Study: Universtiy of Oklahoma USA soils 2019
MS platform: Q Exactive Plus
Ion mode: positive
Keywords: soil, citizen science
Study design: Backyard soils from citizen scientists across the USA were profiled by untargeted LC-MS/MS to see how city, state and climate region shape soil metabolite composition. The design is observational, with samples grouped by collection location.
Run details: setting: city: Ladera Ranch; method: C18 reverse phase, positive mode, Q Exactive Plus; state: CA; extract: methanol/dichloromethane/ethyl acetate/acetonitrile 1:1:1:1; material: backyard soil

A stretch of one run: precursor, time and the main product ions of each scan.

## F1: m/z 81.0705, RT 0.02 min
m/z (Th) | 53.0393 | 54.0345 | 79.0548 | 81.0704
Relative intensity | 24 | 12 | 88 | 100

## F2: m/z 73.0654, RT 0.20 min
m/z (Th) | 53.0394 | 55.0186 | 55.0549 | 58.0421 | 73.0653
Relative intensity | 4 | 4 | 100 | 5 | 44

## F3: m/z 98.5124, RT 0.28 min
m/z (Th) | 56.9655 | 72.9376 | 77.9993 | 87.0044 | 90.9478 | 96.0094
Relative intensity | 100 | 3 | 3 | 23 | 2 | 3

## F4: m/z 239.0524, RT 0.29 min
m/z (Th) | 56.9654 | 84.9602 | 89.0600 | 114.0393 | 133.0858 | 192.9106 | 198.0015 | 210.9218 | 215.9493 | 216.0111 | 227.2792 | 239.0522
Relative intensity | 3 | 18 | 8 | 2 | 4 | 4 | 15 | 4 | 2 | 11 | 2 | 100

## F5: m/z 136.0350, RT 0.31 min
m/z (Th) | 53.9398 | 56.9656 | 60.9872 | 78.9975 | 80.0501 | 80.9933 | 91.0546 | 94.0403 | 94.0656 | 97.0078 | 99.0036 | 104.0090 | 109.0762 | 111.0235 | 113.0191 | 118.0653 | 119.0353 | 120.0237 | 121.0890 | 122.0193 | 126.9552 | 136.0349
Relative intensity | 4 | 2 | 2 | 6 | 1 | 5 | 18 | 1 | 4 | 12 | 18 | 4 | 1 | 5 | 33 | 2 | 2 | 1 | 1 | 100 | 2 | 27

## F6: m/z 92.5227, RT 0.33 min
m/z (Th) | 56.9657 | 57.0025 | 59.9618 | 60.9583 | 72.0096 | 81.0147 | 81.0778 | 90.0201
Relative intensity | 3 | 2 | 3 | 100 | 3 | 14 | 1 | 10

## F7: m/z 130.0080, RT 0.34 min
m/z (Th) | 60.9584 | 60.9871 | 68.9527 | 74.0242 | 78.9975 | 84.0448 | 84.0811 | 88.9529 | 97.0079 | 102.0131 | 106.9633 | 106.9921 | 120.0236 | 124.9737 | 125.0027 | 130.0078
Relative intensity | 2 | 4 | 2 | 2 | 19 | 6 | 2 | 23 | 100 | 2 | 4 | 1 | 27 | 1 | 2 | 3

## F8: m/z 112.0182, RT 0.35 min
m/z (Th) | 56.0503 | 56.9655 | 59.9309 | 60.0451 | 61.0403 | 67.0550 | 68.0082 | 70.0658 | 70.9424 | 70.9586 | 77.0133 | 79.9973 | 84.0448 | 84.0812 | 86.0185 | 88.0046 | 88.9528 | 89.0023 | 97.0099 | 98.0076 | 100.0114 | 107.0012 | 107.0127
Relative intensity | 1 | 11 | 2 | 1 | 1 | 1 | 4 | 2 | 15 | 3 | 15 | 3 | 2 | 1 | 3 | 7 | 6 | 100 | 3 | 63 | 1 | 1 | 4

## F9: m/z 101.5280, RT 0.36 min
m/z (Th) | 56.9655 | 60.9583 | 61.0077 | 70.0131 | 79.0183 | 88.0235 | 97.0079
Relative intensity | 100 | 1 | 1 | 17 | 55 | 20 | 3

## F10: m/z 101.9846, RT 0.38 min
m/z (Th) | 56.9655 | 60.9584 | 61.0079 | 70.0131 | 78.9976 | 79.0184 | 88.0236 | 97.0081
Relative intensity | 100 | 1 | 1 | 15 | 1 | 50 | 23 | 2

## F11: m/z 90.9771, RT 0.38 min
m/z (Th) | 56.9655 | 70.0133 | 79.0184 | 88.0235
Relative intensity | 100 | 3 | 15 | 7

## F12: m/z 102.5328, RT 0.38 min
m/z (Th) | 56.9655 | 70.0131 | 79.0184 | 88.0235
Relative intensity | 100 | 10 | 38 | 20
